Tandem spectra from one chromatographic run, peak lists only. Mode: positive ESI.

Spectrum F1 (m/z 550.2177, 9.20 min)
91.0080   1801
123.0321   2869
149.0311   3132
149.9880   1715
150.9560   2524
166.9611   2400
167.8830   1642
216.1951   1302
221.1101   5908
221.9690   4048
222.9940   6411
224.1250   2323
225.0000   4304
225.9460   1932
227.0311   4590
227.8530   1370
228.2280   1528
239.0660   7612
240.0570   6299
241.0290   10000
242.1391   3975
296.2160   1835
297.1300   3479
298.7880   1663
299.9060   2253
300.9890   4124
315.0251   1975
319.0451   1283
339.2841   1975
356.0810   1589
369.8770   2443
370.3101   1356
372.0380   1650
417.0730   1377
485.3660   1532
535.0360   1566

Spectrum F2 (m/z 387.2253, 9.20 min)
72.9820   1848
80.9850   2852
90.9680   2328
98.9491   950
102.0320   1700
123.0780   3181
134.9850   1500
143.0440   3756
149.0400   2643
150.9740   1108
161.9430   1681
166.9921   2108
168.9960   1562
183.0010   2091
202.1671   910
221.0381   2880
222.0410   1544
223.0760   2959
225.0461   5953
226.1160   2499
226.9690   10000
228.9780   1599
238.9960   3487
240.0611   875
241.1050   4313
246.0370   2554
250.9170   1109
255.0031   2254
263.9590   1261
271.1390   1261
283.0700   974
297.2260   1010
298.9780   2510
301.0140   4184
315.1420   1172
328.9540   987

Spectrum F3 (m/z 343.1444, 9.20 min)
56.9891   734
73.0050   1066
81.0080   6245
84.0650   891
90.9471   2805
95.0290   656
99.0510   985
102.1161   1588
104.9721   1077
114.9470   617
123.0471   4253
143.0810   2554
145.0280   1431
148.9281   793
159.0841   981
162.9780   2053
164.9160   568
184.1830   800
193.1451   754
202.0780   9028
203.0161   886
216.1380   1500
216.8190   933
217.1460   619
219.9900   10000
222.8130   627
246.1700   613
255.1760   742
256.9460   797
274.9660   600
283.0140   620
285.2550   692
298.9500   738
301.0691   624
325.0350   568
343.1480   7485

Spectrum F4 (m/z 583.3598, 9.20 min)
81.0220   684
84.0231   1881
128.0970   353
159.1220   476
166.1340   1200
168.1741   331
184.1541   2622
202.0901   2984
216.1451   10000
234.1440   484
284.1080   1758
285.0580   2262
291.2201   521
298.1211   2770
302.2430   384
325.7850   1751
334.8401   2989
367.0170   359
367.3620   464
369.2230   926
375.7290   5138
385.0620   1113
385.4631   706
391.9190   617
406.2050   607
426.3850   1394
432.7411   3863
467.3410   880
476.3330   8389
485.3000   2569
489.3650   378
499.3040   1135
517.3221   498
533.3171   2091
533.7371   362
567.3411   1013

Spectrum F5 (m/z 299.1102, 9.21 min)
69.0040   424
80.9370   649
83.0920   345
85.0770   354
90.9911   417
104.9600   683
107.0931   349
117.0991   746
123.0630   317
135.0660   485
162.9430   707
163.8840   485
164.9790   1842
173.0560   347
230.8680   446
240.9340   377
281.1021   10000
283.0191   662

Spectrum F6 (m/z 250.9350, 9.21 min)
56.9861   1157
58.0451   371
58.9740   10000
69.0021   333
80.9950   1243
82.9980   426
84.0481   453
84.9760   684
86.0270   358
95.0860   1403
99.0350   2856
102.0490   983
105.0620   714
110.8991   330
120.0201   1136
123.0360   1021
125.0811   461
133.0341   354
135.0880   1504
145.0150   937
146.9691   371
148.9520   3347
152.9810   645
163.0870   924
165.1310   331
175.1250   328
177.0830   643
187.1550   337
191.0140   1780
193.0170   407
195.1860   341
202.0930   804
203.1110   480
222.7911   382
223.1520   519
233.0350   1713

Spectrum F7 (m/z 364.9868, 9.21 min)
80.9290   6014
90.9330   3609
98.8950   1384
102.0831   1027
123.0120   2134
142.9940   1617
144.9901   1238
159.1211   1709
161.0280   1550
170.9971   1820
185.1640   1046
188.9121   6952
191.2130   1206
193.0880   1056
202.0491   2844
208.9851   2557
215.0940   1102
219.0680   1223
221.0970   1296
228.8241   1130
241.9050   1268
243.0450   1030
244.9520   6204
246.8690   1963
248.9931   10000
262.7940   1566
267.0440   1077
269.1140   1724
270.8581   1176
286.7821   1608
287.1000   1123
296.9980   2153
304.6790   2316
305.1170   2655
306.9180   3780
314.8730   1202

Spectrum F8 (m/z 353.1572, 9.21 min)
56.9950   767
80.9250   10000
82.9700   752
84.0190   503
84.8790   462
90.9570   7495
98.9311   899
100.0050   503
102.1360   510
109.1080   383
121.1210   365
123.0141   2035
124.1160   387
143.1631   891
145.1151   700
148.9250   760
158.9060   3757
181.2051   388
184.0371   511
193.1440   425
201.9160   633
202.2200   1033
212.9420   385
215.0910   598
216.0791   404
217.0010   2343
221.1260   399
227.1180   544
232.9770   467
234.9750   395
253.1530   356
279.0360   368
284.9100   370
292.9620   652
294.9960   1021
335.2910   479

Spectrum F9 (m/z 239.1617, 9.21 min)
54.9260   531
56.9631   1580
65.0730   503
67.0190   577
70.9701   538
72.9430   4397
80.9360   920
85.0300   525
89.0890   2490
91.0011   5833
95.0631   803
97.0990   556
98.9790   667
100.0660   502
104.9670   1791
109.0620   1441
111.1111   726
119.0560   896
123.0940   1262
133.0800   1051
137.0531   708
141.0370   582
144.9641   934
147.0400   441
148.9211   790
151.1450   478
161.1750   453
162.9911   839
165.0030   1220
167.0171   666
175.0101   406
178.9960   742
193.2030   524
196.9701   875
211.0410   818
221.1320   10000

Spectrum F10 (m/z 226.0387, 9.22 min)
54.9291   8354
56.9011   617
62.8930   318
68.9620   498
78.9890   1064
80.9641   3200
95.0020   462
97.0231   361
99.0230   604
104.9830   10000
109.1031   393
116.9731   701
123.0950   697
146.9951   1160
161.0460   452
164.9670   341
169.0240   460
197.0820   626
207.0621   594
208.9530   513

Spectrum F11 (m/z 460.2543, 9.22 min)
80.9850   1821
102.0461   3459
123.0861   5742
124.1540   2917
133.0380   2107
149.0100   1737
159.0870   1176
166.8860   1403
169.0121   1473
182.9330   1026
189.0010   1597
190.0980   929
196.9840   1030
202.0331   952
216.1720   9067
217.1040   7690
221.0291   1801
223.1120   1746
225.0780   3347
227.0690   4048
238.9480   1902
241.0860   1467
246.0620   7837
247.1720   10000
254.9780   1584
297.0811   1508
299.1060   2048
300.9870   2646
320.0430   912
320.9410   953
329.1951   1775
360.0361   1488
361.0950   6060
371.0680   1285
401.2921   1087
443.0381   1017

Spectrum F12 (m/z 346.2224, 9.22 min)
61.9980   740
80.9960   4080
82.9501   915
83.9680   987
84.9980   1035
90.9450   1486
100.0810   1209
102.0660   10000
103.1080   3777
123.1510   2632
124.0900   3516
142.0190   1007
142.9791   2126
145.1040   1852
156.0890   757
158.9230   889
168.9031   915
185.1150   1191
188.8200   934
193.0861   875
202.0901   2002
202.9460   1155
205.9910   1292
207.1120   1043
224.0201   8320
230.9580   1210
246.1400   2986
247.0600   7812
269.1481   829
271.2700   744
278.8520   961
286.9701   2406
288.8311   1639
291.1220   1428
301.1351   915
329.0470   1165

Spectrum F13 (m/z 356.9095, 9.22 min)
57.9650   1053
73.0570   2152
80.9761   5908
82.9240   1147
83.9570   2399
90.9680   9077
99.0881   1575
102.0760   1732
115.0130   1495
123.1261   8071
143.0511   8467
144.9861   2637
159.0370   3193
184.1390   1578
202.0260   7339
203.1280   703
209.0341   961
214.9380   895
215.7540   690
216.1261   10000
220.8750   5288
231.0401   955
233.8830   712
240.9810   1131
245.1291   724
250.1100   4197
269.0440   790
270.9930   973
280.9420   1436
286.9441   2590
288.9731   2407
298.7100   1501
299.0391   1338
324.1770   980
341.1251   916
346.3801   699

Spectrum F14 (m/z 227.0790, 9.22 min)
54.9450   5176
73.0191   1167
83.1001   2732
84.9440   456
90.9741   10000
209.1031   368

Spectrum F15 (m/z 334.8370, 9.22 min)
56.9440   873
64.8980   506
80.9941   10000
82.9500   3053
84.0701   4020
85.0680   923
91.0070   987
102.1421   5078
121.0601   2877
123.1560   4762
140.9400   873
143.1211   1569
144.8680   975
145.1830   861
148.9820   983
166.1010   646
184.0700   3350
196.9410   497
198.8761   1023
202.1201   7117
203.1150   858
207.0451   486
209.0060   524
215.0871   501
217.0910   743
218.8521   543
227.0390   1086
234.1280   734
241.0600   2537
267.0240   685
275.1030   528
276.9910   1330
284.2491   1151
285.0431   5566
317.1340   676
324.2850   1228

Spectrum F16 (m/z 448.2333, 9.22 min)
57.0180   759
68.9840   1340
72.9210   656
80.9431   1129
84.0681   559
91.0630   1112
96.9901   908
98.9670   2520
102.0460   721
107.0461   885
110.9810   561
117.1370   1445
119.1230   10000
120.0130   920
123.0990   2386
129.1080   1680
132.9700   1000
135.0040   6885
143.0931   632
148.9260   5190
149.9850   1542
151.0760   2140
167.0230   1225
176.1331   1592
208.8330   735
222.9711   749
234.2130   547
283.9230   980
284.9621   557
307.0530   575
325.9360   611
344.0200   630
346.1020   640
359.8481   1390
362.1810   1783
430.1250   604

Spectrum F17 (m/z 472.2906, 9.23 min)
81.0730   1566
83.0780   534
84.0690   979
101.0810   678
102.0321   4907
102.9471   885
123.0611   5008
124.0730   722
132.9400   1913
159.0091   1165
162.1060   623
184.1540   1156
185.2091   583
193.0170   661
201.0040   530
201.9600   606
203.1080   765
210.0531   879
216.1501   10000
218.2120   570
228.1240   847
258.1390   9178
302.2560   1239
324.1110   853
332.1750   1320
334.7061   1839
340.1920   665
345.0830   774
371.1660   524
372.1160   1422
372.4351   1074
373.1521   529
385.2180   569
413.0410   670
437.1530   596
445.7261   1517

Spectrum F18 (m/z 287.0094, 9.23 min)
54.9361   986
56.9050   802
63.0110   820
64.8940   870
69.0250   3494
82.8960   10000
85.9860   904
90.9501   3999
97.0300   916
111.0830   3262
122.9730   909
124.9521   864
133.0140   859
143.0340   1985
159.0500   793
160.9720   1581
164.8120   1239
166.9371   3718
168.8351   839
170.8470   1210
173.0680   978
188.9180   6172
201.0740   1519
206.9461   952
208.9691   1968
213.0810   847
215.0491   752
216.0301   804
218.8910   1592
219.2030   787
227.0661   1738
229.0170   1292
244.9960   1710
268.8031   1515
269.1411   1520
270.9230   871

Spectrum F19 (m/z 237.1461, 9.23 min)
54.9921   2296
57.0030   3974
58.9730   5522
68.9270   2728
71.0191   1977
81.0100   4050
83.0450   3637
88.9991   1938
90.9930   10000
93.0060   2975
95.0480   4442
97.0640   2965
105.0141   2832
107.0680   4562
109.1260   5853
111.0870   4241
119.0180   3426
121.0500   4888
123.1601   2267
133.0211   2175
135.0701   3059
136.9400   2455
139.0021   1619
145.1240   1844
149.0411   2426
161.0280   3179
163.1050   3357
165.1410   1687
172.9960   2988
177.0540   6037
179.1360   2680
181.0430   3418
190.8880   1642
195.0730   3673
201.1260   1901
219.0330   5237

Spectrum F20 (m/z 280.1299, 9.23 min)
56.9720   1744
57.9230   1406
58.9820   381
80.9511   1838
85.0440   809
87.0471   458
99.9660   1166
101.0550   616
113.0360   392
114.9460   300
118.0540   361
123.1560   1625
133.9290   382
142.0450   764
142.8211   687
149.0010   10000
149.9491   7153
161.8091   874
162.9580   703
163.9991   370
168.1430   518
171.2150   315
206.0450   363
219.8020   764
221.1040   438
222.0370   1283
224.1030   8364
233.0100   371
236.7711   336
238.0711   537
248.0921   326
262.0630   970

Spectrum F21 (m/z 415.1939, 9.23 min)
72.9641   1082
80.9071   850
82.9010   509
88.9921   375
91.0230   1920
97.0121   366
119.0021   10000
123.0500   1301
124.0670   357
133.0580   494
135.0191   434
137.0670   402
142.9180   2896
145.0410   398
158.9300   494
166.9831   305
197.0221   444
202.0520   437
208.9841   982
211.0700   430
213.0600   326
220.9670   1169
227.1130   381
234.9670   892
249.0290   306
255.2041   596
267.1601   411
279.0110   591
288.9951   1306
344.9260   2454
355.0500   388
356.9001   707
397.0131   409

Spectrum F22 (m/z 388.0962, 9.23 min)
56.9690   1473
71.0550   1328
73.0890   1822
80.9250   2561
83.0271   1209
89.0990   1527
91.0720   2342
101.0731   2288
111.0250   3685
123.1100   4512
129.0131   6786
133.0370   2107
143.0391   2514
144.0330   4708
144.8960   1251
147.0030   3445
164.0970   10000
174.0481   1670
175.9600   1141
184.1270   5910
187.0240   2019
202.0230   1641
216.0260   1745
224.9610   1679
226.0901   2933
226.9960   4253
228.0700   2944
228.9060   2988
247.0600   5684
268.0510   3625
284.9911   1581
286.0060   1563
299.0811   1169
354.9690   3724
369.9911   1759
371.1671   1731

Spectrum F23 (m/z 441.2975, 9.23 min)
81.0090   770
84.0231   467
99.0360   10000
119.0540   344
123.0880   1234
140.0760   1130
143.0441   565
184.0571   1204
193.2050   301
201.9650   335
250.2560   313
334.7590   330
341.3230   473
352.1490   3167
383.2131   373

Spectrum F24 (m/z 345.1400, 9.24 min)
80.9520   1727
82.9621   1039
84.0110   506
91.0040   750
102.0890   1809
123.0820   1074
159.0070   292
169.1490   345
184.1010   359
188.9680   776
197.1160   327
201.0201   566
202.1111   426
203.1050   337
204.0341   3430
217.0020   320
219.0190   381
222.0361   9517
284.2340   315
286.9130   829
327.2201   359
345.1440   10000

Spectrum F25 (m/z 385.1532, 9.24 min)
72.9491   2476
80.9890   3284
91.0580   3633
102.0840   1814
123.1070   3723
134.9371   3708
142.9980   3574
149.0450   2578
151.0770   1578
167.0580   3525
168.9100   1256
182.9170   1431
190.9440   1583
202.0380   1362
203.0440   1411
221.0161   3210
221.9780   1799
223.0540   3813
225.0120   8540
226.1390   2786
227.0441   10000
229.0130   1781
239.0560   3438
240.0950   1661
241.0200   4648
255.0050   2747
271.0121   2810
282.9630   1147
296.8360   1094
297.2480   1453
298.0630   1055
299.0610   2236
301.1000   3601
327.1840   1399
329.0570   1169
369.1370   1429

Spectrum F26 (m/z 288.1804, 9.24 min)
55.9820   755
57.9340   1713
68.9771   1630
72.0871   2356
73.9980   10000
80.9100   1595
82.9770   1361
85.0110   5676
87.0310   661
95.0110   1325
97.0310   789
99.0900   847
100.1100   2547
109.0880   954
111.1400   811
115.1110   627
123.1040   3708
130.9070   772
135.1210   661
144.0690   1599
147.1640   3817
156.0810   1943
161.9430   1502
165.0420   2510
185.9560   860
197.0940   624
201.2191   654
202.1400   705
204.0150   1129
217.2511   688
219.9481   1116
221.8381   718
222.1411   705
229.1450   638
270.1580   1415
271.1060   1009

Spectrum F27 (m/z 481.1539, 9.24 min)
80.8901   7521
82.9500   4631
84.0800   2683
90.9440   2392
95.0660   2616
123.1220   3936
134.9460   3063
142.8731   3647
158.9091   2357
164.8770   5658
184.7761   2803
202.1661   4033
217.0161   4867
219.0731   4331
227.0410   2748
232.9990   3769
249.2100   2745
269.0461   3534
287.0310   4095
297.2450   2391
300.7310   2589
304.7101   3562
306.8610   2446
309.3231   2428
314.9661   3661
318.1890   2483
324.6800   4024
326.8631   2507
345.0020   10000
362.7500   2747
364.8770   5933
367.0110   2690
421.1530   3463
422.9361   2938
423.2401   4663
463.1591   3925

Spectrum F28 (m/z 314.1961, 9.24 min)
54.9621   7339
56.9790   448
72.9280   415
79.0481   513
81.0220   5103
83.0850   487
85.0051   1537
86.0930   345
91.0930   7983
92.0650   4802
99.0560   1426
100.0540   838
102.0950   311
123.0950   847
148.9760   3875
149.9810   2583
153.0730   473
182.0491   399
202.0220   703
216.1140   845
225.1071   10000
225.7630   490
226.1230   334
228.1001   305
242.1170   343

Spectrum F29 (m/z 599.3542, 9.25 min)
81.0170   367
83.9871   1158
102.0200   3656
159.0581   377
166.0151   1239
183.7800   302
184.1220   10000
202.1210   1280
216.1340   8172
242.0490   303
285.1990   986
298.2661   9549
298.8770   367
302.1360   1259
367.2191   344
385.2780   5125
416.2630   470
459.2701   616
467.3120   1004
477.3230   647
499.3460   3129

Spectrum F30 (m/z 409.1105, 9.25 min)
80.9800   2527
82.9690   1447
85.0341   685
90.9041   1328
102.1051   1460
104.9180   819
123.1060   1824
124.1521   717
143.0650   1093
147.0481   801
159.0171   1249
175.0160   677
202.0900   2102
203.0070   832
204.9410   1136
214.9720   1164
222.8720   1056
228.9600   9624
230.9280   1487
233.0321   1152
234.7760   768
271.0731   10000
272.8020   1212
273.1380   1097
277.1840   572
278.9160   698
283.0210   599
284.2961   728
288.9660   1569
328.2690   870
328.8160   911
341.1150   1321
346.9831   716
349.0600   1261
351.0140   1854
389.1831   605

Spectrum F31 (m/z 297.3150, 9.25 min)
57.0200   1920
69.0010   625
71.0500   731
73.0340   2520
74.0231   451
75.0021   429
79.0000   571
81.0780   1368
83.0540   709
85.0611   521
91.0241   2225
93.0360   725
95.0310   897
97.0970   715
107.0410   332
109.1000   543
111.0760   673
121.0380   386
123.0320   877
133.0610   2822
134.9401   493
149.0461   322
161.0620   425
164.9940   512
179.1090   372
209.0740   606
223.0890   645
225.0330   3225
226.0300   2008
227.0090   10000
228.9570   1545
240.9710   410
254.1240   743
279.1310   767
281.0001   1396
282.9560   1354

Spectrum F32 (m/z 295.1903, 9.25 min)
72.9840   2157
81.0210   390
90.9881   4001
123.1100   482
158.8410   616
225.0011   10000
226.9950   1672

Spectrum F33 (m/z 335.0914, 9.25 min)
62.8990   581
81.0201   10000
82.9090   3052
84.0470   1610
84.9190   1526
91.0380   2322
95.1300   677
102.0930   3567
121.0650   9145
123.1430   2004
141.0080   624
143.1040   757
145.0120   845
146.8860   662
148.9330   2880
160.9260   656
164.9820   898
165.9980   740
184.0660   2172
198.9240   960
202.1250   4521
203.0420   2118
206.9801   901
214.8820   641
217.2081   887
218.9890   852
234.1751   644
234.7940   621
240.9880   7092
266.8741   581
275.0280   927
276.8120   1414
277.1670   864
284.1131   634
285.0710   2453
317.0030   1363

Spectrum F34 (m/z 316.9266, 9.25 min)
56.9580   329
57.9670   439
62.0190   339
65.0050   384
80.8870   2581
83.0050   1344
84.9931   980
86.0201   394
98.9770   374
103.0981   2045
115.0600   375
123.1561   1981
124.0640   1168
142.9830   1171
144.9490   786
158.9761   1711
159.9960   1005
164.9510   381
176.0220   1959
177.0110   1882
185.2050   443
191.0350   938
198.8880   302
202.1540   1300
216.1800   6553
217.1030   10000
223.0011   404
243.1831   348
249.0020   1716
261.1520   378
299.1820   314

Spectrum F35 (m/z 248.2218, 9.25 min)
56.9730   2676
69.9350   486
83.0311   424
85.0270   404
87.9760   1857
88.9650   582
100.1020   734
101.0610   622
106.0981   10000
110.9811   473
115.0711   508
118.9830   595
127.0631   559
136.1280   490
140.9341   451
142.0460   411
143.1900   313
145.0780   510
146.1540   674
159.9321   428
170.1060   385
174.0730   931
176.9671   406
182.1390   311
187.9510   640
191.1270   367
203.0160   431
203.9840   2515
205.2631   305
206.0661   412
220.1621   883
222.0250   1746
225.0390   853
229.8330   376
230.1511   824

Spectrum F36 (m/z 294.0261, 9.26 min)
57.0811   1016
58.0570   1326
58.9151   1555
80.9760   1895
82.9360   980
86.0860   783
95.1020   1076
101.0860   3774
102.0711   6025
103.0600   830
123.0671   3760
124.1240   1726
143.8220   954
144.9630   1591
157.0950   2247
159.0820   773
161.0640   1942
161.9301   1326
162.9631   3555
164.0050   10000
171.1210   1980
175.9981   3667
193.0400   2123
202.0350   3760
202.9390   2036
212.0311   1083
220.9971   1710
225.9160   1724
234.0861   2468
236.1540   901
247.9411   1196
249.9520   1005
251.8201   1541
252.2460   986
257.9441   931
276.0811   1359

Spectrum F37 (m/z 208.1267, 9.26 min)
56.9841   321
58.9750   411
66.9990   3013
124.0600   372
146.1041   1016
148.0701   10000
149.0501   333
164.0430   420
164.9470   1036
166.0271   6226
166.9110   1531
180.0081   320
190.1520   765

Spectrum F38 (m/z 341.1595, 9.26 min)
54.9501   1141
57.0100   712
57.9860   922
71.0030   475
73.0501   8110
80.9410   1763
82.9440   753
90.9670   9028
98.9730   10000
104.9640   510
123.0140   1372
133.0631   596
137.0090   525
140.1360   1387
142.9990   659
144.8551   466
160.9620   660
164.9460   817
176.9610   1083
183.0090   492
193.0880   665
205.0000   1150
208.9391   918
213.0051   560
223.0510   648
224.9541   574
242.9740   798
244.9700   1241
253.0220   823
267.2470   458
272.9680   1617
281.2210   877
282.9861   995
285.0630   588
305.0090   490
324.9601   3157

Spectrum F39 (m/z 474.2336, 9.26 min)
81.0760   578
102.0090   1061
114.9720   304
123.1311   3982
158.9810   1554
175.9810   747
202.1440   362
202.9851   321
216.1241   10000
220.1301   476
242.1020   483
260.1021   7104
286.2910   627

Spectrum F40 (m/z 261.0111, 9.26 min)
54.9720   359
56.9431   353
80.8740   10000
82.9990   1750
104.9991   642
107.0320   327
120.0320   735
133.0941   505
134.9910   3110
143.0401   425
144.9381   441
148.9640   645
161.2011   556
164.9961   323
176.9370   1172
185.1540   303
187.1651   305
201.0410   712
203.0661   1045
217.0290   778
219.0210   1230
233.0350   303
243.0580   1099

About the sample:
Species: Homo sapiens
Mass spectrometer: Orbitrap Eclipse
Sample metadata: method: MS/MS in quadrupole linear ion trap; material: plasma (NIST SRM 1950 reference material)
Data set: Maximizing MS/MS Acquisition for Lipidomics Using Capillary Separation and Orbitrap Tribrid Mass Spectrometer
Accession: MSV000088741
